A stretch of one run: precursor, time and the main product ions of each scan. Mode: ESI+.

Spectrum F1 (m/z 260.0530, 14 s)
84.081 (100), 130.086 (44), 144.076 (38), 214.118 (34), 129.103 (30), 84.960 (29), 171.043 (29), 110.070 (26), 212.104 (25), 155.020 (22), 114.066 (22), 190.987 (22), 156.049 (21), 129.003 (21)

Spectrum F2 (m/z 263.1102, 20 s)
263.109 (100), 86.097 (82), 132.102 (51), 122.071 (46), 84.082 (36), 226.109 (28), 144.048 (26), 128.071 (25), 198.113 (24), 130.085 (19), 215.138 (18), 182.117 (15), 115.062 (14), 112.077 (14)

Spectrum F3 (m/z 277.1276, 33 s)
277.126 (100), 120.082 (14), 123.083 (11), 84.044 (11), 189.102 (10), 84.081 (8), 130.047 (8), 130.085 (7), 161.106 (7), 261.084 (7), 111.079 (7), 112.049 (7), 201.045 (7), 129.070 (7)

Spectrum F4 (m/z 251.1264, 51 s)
195.113 (100), 167.117 (24), 125.071 (12), 98.061 (6), 120.081 (5), 194.129 (4), 84.080 (3), 193.091 (3)

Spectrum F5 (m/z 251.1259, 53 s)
195.113 (100), 167.117 (29), 125.071 (21), 98.061 (7), 212.141 (4), 196.115 (4), 120.082 (4), 194.128 (4), 154.073 (3)

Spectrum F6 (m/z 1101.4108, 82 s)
330.119 (100), 260.075 (44), 370.111 (41), 138.056 (36), 186.076 (34), 168.066 (32), 170.081 (17), 406.129 (15), 278.089 (14), 126.056 (14), 162.077 (13), 589.185 (13), 200.056 (12), 308.134 (11)

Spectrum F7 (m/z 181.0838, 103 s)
144.057 (100), 115.055 (58), 116.062 (53), 123.082 (24), 145.059 (17), 97.970 (14), 126.047 (11), 117.065 (9), 113.965 (8), 179.027 (8), 139.009 (5)

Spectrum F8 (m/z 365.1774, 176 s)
347.168 (100), 365.179 (53), 348.169 (10), 363.169 (5), 135.041 (4), 120.082 (4), 134.060 (4), 123.081 (3), 86.096 (3), 217.063 (3)

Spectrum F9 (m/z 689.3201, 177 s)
689.322 (100), 394.085 (2), 560.223 (1), 687.319 (1), 409.130 (1)

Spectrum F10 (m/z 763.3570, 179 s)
763.358 (100), 501.182 (1), 213.114 (1), 705.289 (1), 299.098 (1)

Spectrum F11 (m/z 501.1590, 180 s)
501.157 (100), 317.085 (11), 301.074 (11), 267.124 (7), 471.107 (6), 255.122 (6), 169.051 (5), 203.103 (5), 178.072 (5), 195.098 (5), 425.208 (5), 159.112 (5), 271.094 (5), 149.080 (5)

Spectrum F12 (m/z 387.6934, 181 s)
120.081 (100), 110.072 (60), 257.125 (53), 239.115 (29), 176.106 (20), 285.136 (14), 156.077 (14), 171.078 (12), 174.129 (11), 128.108 (10), 199.074 (10), 196.068 (9), 212.119 (9), 103.054 (9)

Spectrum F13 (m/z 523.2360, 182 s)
523.235 (100), 267.121 (5), 293.139 (4), 521.221 (3), 295.156 (3), 251.124 (3), 309.135 (3), 136.075 (2), 265.102 (2), 295.115 (2), 325.156 (2), 338.113 (2), 337.109 (2), 252.125 (2)

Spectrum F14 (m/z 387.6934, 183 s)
120.081 (100), 110.072 (74), 257.125 (46), 239.114 (29), 171.076 (19), 176.107 (17), 285.136 (16), 128.107 (15), 156.077 (14), 74.060 (12), 199.072 (11), 72.081 (10), 121.083 (9), 103.054 (8)

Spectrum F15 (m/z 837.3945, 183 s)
837.395 (100)

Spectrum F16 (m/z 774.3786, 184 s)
774.377 (100), 257.126 (14), 239.114 (10), 364.159 (7), 673.331 (6), 138.054 (6), 704.300 (6), 110.071 (5), 371.035 (5), 120.084 (4)

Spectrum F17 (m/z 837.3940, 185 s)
837.394 (100), 835.370 (1), 684.162 (1)

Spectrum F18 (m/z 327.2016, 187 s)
136.076 (100), 89.060 (58), 133.086 (31), 120.081 (15), 91.056 (12), 177.112 (11), 123.046 (10), 325.168 (9), 86.097 (9), 110.071 (9), 70.063 (8), 159.034 (8), 97.064 (7), 123.080 (7)

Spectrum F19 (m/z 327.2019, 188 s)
136.076 (100), 89.061 (28), 123.080 (19), 133.085 (16), 119.048 (16), 188.073 (15), 91.054 (13), 72.082 (13), 84.080 (12), 177.110 (10), 325.153 (10), 146.059 (10), 250.086 (10), 120.080 (10)

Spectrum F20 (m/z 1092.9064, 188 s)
330.117 (100), 162.076 (87), 188.091 (72), 170.081 (70), 260.077 (48), 186.077 (47), 138.054 (42), 168.066 (33), 370.113 (27), 126.056 (25), 331.122 (23), 144.065 (22), 589.189 (17), 200.056 (17)

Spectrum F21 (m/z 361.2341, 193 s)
184.134 (100), 166.123 (73), 81.035 (14), 185.137 (8), 359.133 (8), 115.063 (7), 325.212 (6), 143.117 (5), 202.143 (5), 86.098 (5), 96.043 (4), 148.111 (4), 361.238 (4), 167.126 (4)

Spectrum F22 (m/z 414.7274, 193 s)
201.124 (100), 183.149 (59), 357.249 (38), 156.102 (35), 227.101 (23), 147.112 (22), 260.199 (22), 86.098 (22), 202.125 (18), 130.087 (17), 141.102 (16), 187.108 (13), 184.101 (12), 110.072 (12)

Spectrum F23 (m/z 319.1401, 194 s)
158.118 (100), 112.113 (46), 230.175 (21), 129.018 (15), 159.120 (14), 120.080 (12), 116.073 (10), 113.115 (8), 203.104 (7), 123.079 (7), 183.067 (7), 139.005 (7), 317.163 (6), 212.165 (6)

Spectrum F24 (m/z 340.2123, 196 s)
340.213 (100), 150.092 (24), 126.092 (16), 278.176 (6), 129.104 (4), 166.088 (4), 220.171 (4), 151.097 (3), 169.132 (3), 86.097 (3), 154.086 (3), 70.065 (3), 84.081 (2), 106.066 (2)

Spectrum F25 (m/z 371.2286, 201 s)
89.060 (100), 133.086 (54), 86.096 (28), 197.128 (25), 215.140 (22), 177.112 (14), 196.145 (13), 129.067 (12), 132.103 (9), 120.081 (7), 84.046 (7), 84.082 (6), 110.073 (6), 129.101 (5)

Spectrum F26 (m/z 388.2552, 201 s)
89.060 (100), 133.085 (86), 177.114 (26), 169.132 (9), 124.077 (9), 208.062 (8), 129.101 (8), 84.082 (8), 136.078 (7), 140.069 (6), 120.082 (6), 104.044 (6), 86.098 (6), 70.068 (6)

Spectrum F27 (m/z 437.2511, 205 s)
137.071 (100), 249.088 (58), 437.250 (55), 380.184 (54), 326.146 (48), 291.108 (42), 296.174 (41), 409.257 (32), 363.253 (25), 435.221 (23), 250.165 (17), 267.098 (15), 324.167 (13), 381.189 (13)

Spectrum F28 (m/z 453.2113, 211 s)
451.217 (100), 393.211 (29), 453.217 (8), 394.213 (6)

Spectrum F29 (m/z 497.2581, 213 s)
497.258 (100), 479.250 (60), 480.257 (17), 353.164 (11), 86.097 (9), 156.076 (9), 495.281 (7), 173.131 (7), 136.077 (7), 209.077 (5), 354.165 (5), 110.070 (4), 452.280 (4), 434.271 (4)

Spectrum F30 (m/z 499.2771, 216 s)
497.248 (100), 479.248 (43), 203.019 (38), 499.280 (26), 452.275 (22), 350.171 (20), 116.071 (20), 133.086 (19), 89.061 (18), 156.080 (18), 480.253 (18), 282.108 (17), 86.097 (16), 155.070 (16)

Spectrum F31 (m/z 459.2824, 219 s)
89.060 (100), 133.086 (63), 215.140 (21), 177.113 (14), 86.097 (11), 201.123 (11), 90.065 (10), 87.044 (9), 120.081 (8), 221.137 (8), 173.129 (7), 134.089 (7), 70.065 (7), 180.104 (7)

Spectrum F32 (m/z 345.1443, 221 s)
345.144 (100), 204.065 (51), 86.097 (16), 207.052 (13), 84.081 (6), 205.071 (5), 180.102 (5), 185.163 (5), 165.073 (5), 163.086 (4), 164.072 (4), 238.038 (4), 120.080 (4), 109.068 (4)

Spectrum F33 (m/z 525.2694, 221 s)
525.269 (100), 412.185 (46), 349.153 (21), 306.147 (17), 413.188 (11), 377.147 (10), 223.110 (9), 307.132 (8), 220.110 (7), 265.132 (6), 350.153 (6), 402.205 (5), 206.084 (5), 335.129 (5)

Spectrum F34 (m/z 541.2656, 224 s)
541.265 (100), 539.270 (98), 213.125 (24), 481.265 (11), 215.086 (5), 214.129 (5), 187.091 (4), 116.071 (4)

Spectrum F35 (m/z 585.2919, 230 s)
583.298 (100), 585.295 (19), 213.125 (12), 525.292 (8)

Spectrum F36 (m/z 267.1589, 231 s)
267.159 (100), 249.147 (13), 123.081 (6), 211.096 (3), 265.106 (3), 110.061 (3), 109.070 (3), 141.073 (3), 105.072 (2), 157.086 (2), 166.082 (2), 130.068 (2), 124.076 (2), 219.107 (2)

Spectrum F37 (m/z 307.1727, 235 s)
164.071 (100), 136.076 (53), 138.092 (48), 124.077 (16), 152.073 (8), 166.086 (7), 305.162 (7), 137.079 (6), 165.076 (6), 182.082 (5), 180.101 (4), 91.054 (4), 122.062 (4), 123.044 (3)

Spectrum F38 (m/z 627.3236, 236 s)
627.324 (100), 213.123 (9), 569.318 (7), 624.036 (2), 570.316 (1), 209.081 (1), 625.329 (1), 136.078 (1), 70.067 (1), 283.083 (1), 269.097 (1), 301.136 (1), 329.153 (1), 339.143 (1)

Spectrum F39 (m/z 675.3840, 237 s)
673.345 (100), 213.125 (16), 133.086 (9), 155.072 (4), 329.118 (4), 89.060 (4)

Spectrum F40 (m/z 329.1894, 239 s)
89.061 (100), 133.087 (57), 177.114 (32), 255.122 (7), 173.080 (6), 87.046 (5), 183.063 (5), 217.108 (5), 123.081 (5), 134.091 (5), 178.117 (4), 303.149 (4), 73.029 (4), 97.067 (4)

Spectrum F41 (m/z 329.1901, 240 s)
89.062 (100), 227.060 (77), 245.069 (59), 263.078 (54), 180.103 (52), 133.089 (50), 123.042 (42), 209.050 (37), 123.082 (36), 183.067 (35), 255.122 (34), 212.075 (33), 110.070 (25), 95.047 (23)

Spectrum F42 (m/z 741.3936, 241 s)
741.394 (100)

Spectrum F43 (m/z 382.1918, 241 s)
382.191 (100), 380.246 (20), 260.130 (14), 379.682 (11), 189.044 (9), 180.105 (8), 99.044 (7), 349.186 (7), 305.155 (6), 195.101 (5), 89.060 (5), 347.172 (5), 375.201 (5), 233.073 (5)

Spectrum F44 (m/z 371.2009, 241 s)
347.171 (100), 89.061 (88), 305.160 (66), 354.271 (65), 209.079 (56), 331.175 (53), 87.046 (53), 303.141 (50), 99.046 (49), 349.188 (48), 111.045 (32), 189.043 (30), 261.131 (30), 173.132 (30)

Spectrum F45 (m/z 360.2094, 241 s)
89.061 (100), 233.071 (88), 337.174 (86), 251.085 (75), 277.098 (75), 189.045 (74), 133.087 (73), 321.126 (53), 207.055 (41), 196.087 (40), 161.066 (38), 174.074 (36), 177.115 (33), 218.100 (33)

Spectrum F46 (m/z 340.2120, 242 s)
89.061 (100), 133.087 (65), 73.030 (51), 102.069 (20), 80.056 (16), 177.114 (15), 87.046 (13), 124.081 (10), 111.074 (6), 184.137 (5), 90.064 (5), 71.050 (4), 134.090 (4), 58.044 (4)

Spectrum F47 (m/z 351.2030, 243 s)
89.061 (100), 133.087 (80), 177.113 (34), 134.093 (10), 144.077 (8), 90.064 (7), 331.176 (6), 347.173 (6), 221.139 (6), 87.046 (6), 175.125 (5), 73.030 (5), 334.215 (5), 131.073 (5)

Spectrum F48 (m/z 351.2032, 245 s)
89.061 (100), 133.086 (58), 334.213 (47), 175.126 (47), 290.215 (30), 193.136 (28), 176.133 (26), 180.104 (25), 98.098 (23), 177.116 (21), 335.216 (19), 349.189 (18), 123.081 (17), 124.076 (17)

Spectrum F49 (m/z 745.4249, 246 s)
745.425 (100)

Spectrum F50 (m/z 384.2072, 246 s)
384.207 (100), 381.701 (11), 89.061 (9), 133.087 (7), 177.113 (5), 233.072 (4), 382.199 (4), 381.198 (4), 207.056 (3), 277.098 (3), 251.084 (3), 189.046 (2), 180.103 (2), 359.688 (2)

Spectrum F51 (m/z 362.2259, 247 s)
89.061 (100), 133.087 (67), 73.030 (41), 102.068 (23), 124.083 (16), 80.055 (13), 87.045 (12), 177.113 (12), 90.064 (4), 187.145 (4), 113.061 (3), 58.045 (3)

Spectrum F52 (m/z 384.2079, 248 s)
384.207 (100), 89.061 (9), 381.701 (9), 133.087 (7), 277.098 (6), 260.128 (6), 251.083 (4), 233.071 (4), 177.113 (3), 381.197 (3), 207.056 (2), 382.200 (2), 240.116 (2), 258.139 (2)

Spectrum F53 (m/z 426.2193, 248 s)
426.218 (100), 423.709 (6), 423.211 (5), 180.103 (5), 347.171 (5), 393.214 (4), 391.197 (4), 349.183 (3), 305.159 (3), 99.047 (3), 424.210 (3), 303.142 (2), 207.057 (2), 251.085 (2)

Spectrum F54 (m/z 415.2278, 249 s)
391.198 (100), 89.061 (84), 99.045 (74), 349.187 (69), 233.080 (59), 347.172 (58), 393.217 (46), 209.080 (41), 375.202 (40), 303.144 (37), 392.194 (36), 305.160 (35), 123.043 (34), 133.088 (33)

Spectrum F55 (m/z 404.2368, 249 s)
133.087 (100), 89.061 (77), 233.077 (62), 177.114 (60), 381.197 (41), 87.045 (35), 189.046 (30), 251.083 (28), 277.099 (26), 207.055 (25), 144.079 (23), 218.100 (22), 240.114 (20), 155.073 (20)

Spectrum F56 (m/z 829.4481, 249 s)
829.449 (100), 133.088 (3), 213.127 (2), 177.115 (1), 89.061 (1), 303.170 (1), 214.128 (1), 209.080 (1), 414.200 (1), 451.215 (1), 737.281 (1), 421.211 (1), 199.108 (1), 87.046 (1)

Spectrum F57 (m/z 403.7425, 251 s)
89.061 (100), 133.088 (82), 233.074 (66), 277.099 (56), 177.113 (51), 251.082 (45), 381.200 (41), 207.055 (32), 240.114 (30), 189.044 (30), 218.101 (28), 321.126 (24), 144.079 (21), 196.088 (19)

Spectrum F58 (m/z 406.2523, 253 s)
89.061 (100), 133.087 (73), 73.030 (29), 102.069 (27), 177.114 (18), 124.082 (17), 80.056 (16), 87.046 (11), 134.091 (5), 146.095 (4), 90.064 (4), 111.074 (4)

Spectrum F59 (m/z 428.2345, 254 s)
428.234 (100), 425.728 (8), 425.225 (8), 133.087 (6), 89.061 (6), 177.114 (3), 233.072 (3), 426.228 (2), 277.099 (2), 251.083 (2), 403.212 (2), 144.078 (2), 218.102 (2), 207.056 (1)

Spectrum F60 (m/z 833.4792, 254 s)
833.480 (100), 133.087 (1)

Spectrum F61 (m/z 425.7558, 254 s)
133.087 (100), 89.061 (96), 177.114 (55), 233.073 (44), 403.213 (40), 277.098 (36), 251.083 (33), 240.114 (25), 207.057 (23), 144.079 (22), 196.088 (22), 189.045 (22), 321.125 (20), 218.101 (19)

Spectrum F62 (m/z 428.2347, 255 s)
428.234 (100), 425.727 (7), 425.226 (7), 133.087 (6), 89.061 (5), 177.114 (3), 233.072 (3), 426.228 (2), 277.097 (2), 251.082 (1), 144.078 (1), 207.055 (1), 218.101 (1), 189.046 (1)

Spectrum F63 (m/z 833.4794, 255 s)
833.479 (100), 133.088 (1)

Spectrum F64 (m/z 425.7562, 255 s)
89.061 (100), 133.088 (94), 177.114 (58), 301.121 (46), 103.041 (31), 403.215 (29), 277.098 (29), 300.137 (29), 144.079 (21), 233.073 (20), 240.112 (19), 87.045 (16), 102.068 (16), 251.082 (15)

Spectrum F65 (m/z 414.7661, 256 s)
89.061 (100), 133.087 (84), 177.113 (44), 103.040 (17), 209.081 (16), 102.069 (12), 87.045 (12), 137.060 (9), 73.029 (8), 180.101 (8), 123.042 (7), 144.078 (7), 255.126 (7), 80.056 (7)

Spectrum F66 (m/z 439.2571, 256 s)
133.087 (100), 89.061 (94), 177.114 (53), 144.078 (18), 221.140 (14), 87.045 (7), 134.091 (7), 102.069 (6), 166.091 (6), 435.226 (6), 131.072 (6), 178.117 (5), 391.198 (5), 90.065 (5)

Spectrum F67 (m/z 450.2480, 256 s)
450.248 (100), 447.240 (9), 447.741 (7), 133.087 (4), 89.061 (4), 177.114 (3), 448.242 (2), 144.078 (2), 233.072 (1), 277.099 (1), 425.226 (1), 196.088 (1), 251.083 (1), 221.140 (1)

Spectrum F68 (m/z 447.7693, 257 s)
133.087 (100), 89.061 (93), 177.114 (64), 233.073 (31), 425.227 (28), 144.078 (27), 277.099 (25), 240.114 (22), 251.083 (20), 218.101 (16), 321.125 (15), 221.141 (15), 262.126 (15), 207.056 (14)

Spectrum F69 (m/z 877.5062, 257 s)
877.506 (100), 133.088 (1), 89.061 (1)

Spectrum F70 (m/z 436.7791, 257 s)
133.087 (100), 89.061 (100), 177.114 (53), 144.078 (12), 221.140 (11), 102.069 (10), 87.045 (9), 134.091 (8), 435.227 (7), 131.071 (6), 166.092 (6), 124.082 (5), 73.029 (5), 80.056 (5)

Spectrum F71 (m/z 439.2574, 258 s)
89.061 (100), 133.087 (90), 177.114 (41), 144.078 (13), 221.140 (9), 134.091 (8), 315.151 (8), 87.046 (6), 90.065 (6), 73.029 (5), 80.056 (5), 131.072 (5), 331.175 (5), 166.091 (5)

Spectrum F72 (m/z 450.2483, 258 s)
450.248 (100), 447.239 (9), 447.742 (5), 89.061 (5), 133.087 (4), 177.114 (3), 448.241 (2), 277.099 (2), 233.074 (1), 144.078 (1), 240.114 (1), 425.227 (1), 251.083 (1), 221.140 (1)

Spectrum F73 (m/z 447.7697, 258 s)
133.087 (100), 89.061 (82), 177.115 (71), 233.073 (29), 144.078 (27), 425.227 (26), 277.100 (23), 103.040 (23), 251.085 (21), 189.047 (16), 240.115 (14), 221.141 (14), 218.102 (14), 262.129 (13)

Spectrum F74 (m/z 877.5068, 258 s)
877.506 (100), 133.087 (1), 134.090 (1)

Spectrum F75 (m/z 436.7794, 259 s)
133.087 (100), 89.061 (97), 177.115 (42), 315.151 (24), 102.068 (14), 103.041 (13), 180.104 (12), 124.082 (12), 221.139 (11), 87.046 (9), 144.078 (9), 166.091 (9), 80.056 (8), 73.030 (8)

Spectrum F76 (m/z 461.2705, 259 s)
133.087 (100), 89.061 (86), 177.114 (57), 144.078 (20), 221.141 (13), 166.092 (8), 102.069 (7), 87.045 (7), 134.091 (6), 124.082 (6), 131.072 (6), 90.064 (5), 178.118 (5), 375.203 (5)

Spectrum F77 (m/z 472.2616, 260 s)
472.262 (100), 469.253 (8), 469.755 (5), 133.087 (4), 89.061 (3), 177.114 (3), 470.256 (2), 144.078 (1), 233.072 (1), 277.099 (1), 345.180 (1), 221.141 (1), 447.240 (1), 251.084 (1)

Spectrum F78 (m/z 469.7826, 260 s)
344.177 (100), 133.087 (70), 89.061 (53), 177.114 (45), 144.078 (21), 343.169 (20), 345.180 (20), 285.163 (19), 233.073 (14), 277.098 (13), 447.240 (13), 166.091 (12), 221.141 (11), 468.254 (11)

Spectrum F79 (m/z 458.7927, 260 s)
133.087 (100), 89.061 (100), 177.114 (52), 144.078 (16), 221.141 (11), 102.069 (8), 87.045 (8), 134.090 (6), 124.082 (6), 131.071 (5), 80.056 (5), 166.092 (5), 90.064 (4), 73.030 (4)

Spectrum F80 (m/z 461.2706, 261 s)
89.061 (100), 133.087 (92), 177.114 (48), 144.079 (16), 180.104 (10), 221.140 (10), 102.069 (9), 134.091 (7), 87.045 (7), 90.064 (7), 131.071 (6), 166.091 (6), 287.150 (5), 124.081 (5)

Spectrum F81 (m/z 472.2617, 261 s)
472.262 (100), 469.253 (7), 469.755 (5), 133.088 (5), 89.061 (4), 177.114 (3), 345.181 (2), 470.258 (2), 144.078 (2), 221.141 (1), 277.099 (1), 344.174 (1), 214.147 (1), 180.104 (1)

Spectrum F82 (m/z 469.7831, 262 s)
133.088 (100), 344.177 (98), 89.061 (80), 177.114 (37), 102.069 (23), 345.180 (19), 124.082 (18), 343.170 (16), 73.030 (15), 87.046 (14), 285.163 (14), 80.056 (10), 103.040 (9), 166.091 (9)

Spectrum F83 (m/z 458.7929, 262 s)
89.061 (100), 133.087 (86), 177.114 (54), 180.104 (29), 334.144 (19), 144.079 (17), 87.046 (13), 103.041 (12), 303.173 (11), 457.237 (9), 124.080 (9), 131.072 (8), 102.069 (7), 155.100 (6)

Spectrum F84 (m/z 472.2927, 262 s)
89.061 (100), 133.087 (89), 102.069 (28), 73.030 (27), 177.114 (24), 124.082 (22), 80.056 (15), 87.046 (13), 345.180 (7), 146.095 (6), 134.091 (6), 111.075 (5), 90.065 (5), 155.101 (5)

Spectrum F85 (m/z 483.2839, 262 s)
133.088 (100), 89.061 (87), 177.114 (54), 144.078 (23), 221.141 (15), 166.092 (8), 87.045 (8), 131.071 (7), 102.069 (7), 134.091 (6), 178.117 (6), 124.082 (6), 479.253 (5), 481.265 (4)

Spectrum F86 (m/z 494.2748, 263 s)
494.275 (100), 491.266 (5), 491.768 (3), 133.087 (3), 89.061 (3), 177.114 (2), 492.268 (2), 144.078 (1), 166.092 (1), 221.140 (1)

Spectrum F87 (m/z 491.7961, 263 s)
133.087 (100), 89.061 (78), 177.114 (56), 144.078 (34), 469.253 (17), 166.092 (17), 221.140 (15), 277.099 (13), 233.073 (12), 196.087 (10), 218.102 (10), 251.084 (9), 240.114 (9), 262.129 (8)

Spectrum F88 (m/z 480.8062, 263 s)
133.087 (100), 89.061 (79), 177.114 (52), 144.078 (18), 221.141 (11), 102.069 (9), 479.251 (7), 87.046 (7), 166.091 (7), 131.072 (6), 134.091 (5), 124.081 (5), 331.175 (4), 419.231 (4)

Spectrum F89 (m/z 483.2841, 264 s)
89.061 (100), 133.088 (98), 177.114 (56), 144.078 (23), 221.141 (12), 87.046 (7), 134.090 (7), 102.069 (7), 166.091 (7), 124.081 (6), 435.225 (5), 331.176 (5), 90.065 (5), 131.072 (5)

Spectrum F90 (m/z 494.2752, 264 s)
494.275 (100), 133.087 (8), 89.061 (6), 491.266 (5), 491.767 (4), 177.114 (3), 144.079 (2), 124.082 (1), 492.267 (1), 166.091 (1), 87.045 (1), 102.069 (1), 73.030 (1), 180.104 (1)

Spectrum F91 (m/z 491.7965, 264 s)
133.087 (100), 89.061 (83), 177.114 (39), 102.069 (26), 124.082 (21), 73.030 (12), 80.056 (12), 87.045 (10), 144.079 (7), 146.096 (6), 155.101 (6), 134.091 (6), 221.140 (5), 103.040 (5)

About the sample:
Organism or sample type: Homo sapiens
Instrument: maXis
Preparation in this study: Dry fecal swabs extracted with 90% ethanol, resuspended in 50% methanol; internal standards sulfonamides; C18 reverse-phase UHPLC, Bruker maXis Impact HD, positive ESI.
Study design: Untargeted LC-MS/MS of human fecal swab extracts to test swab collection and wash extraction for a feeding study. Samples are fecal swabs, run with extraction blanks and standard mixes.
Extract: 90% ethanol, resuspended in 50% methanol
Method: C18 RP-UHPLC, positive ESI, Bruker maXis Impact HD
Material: feces (swab extract)
Dataset: feeding study
Tags: human, fecal, swab wash test
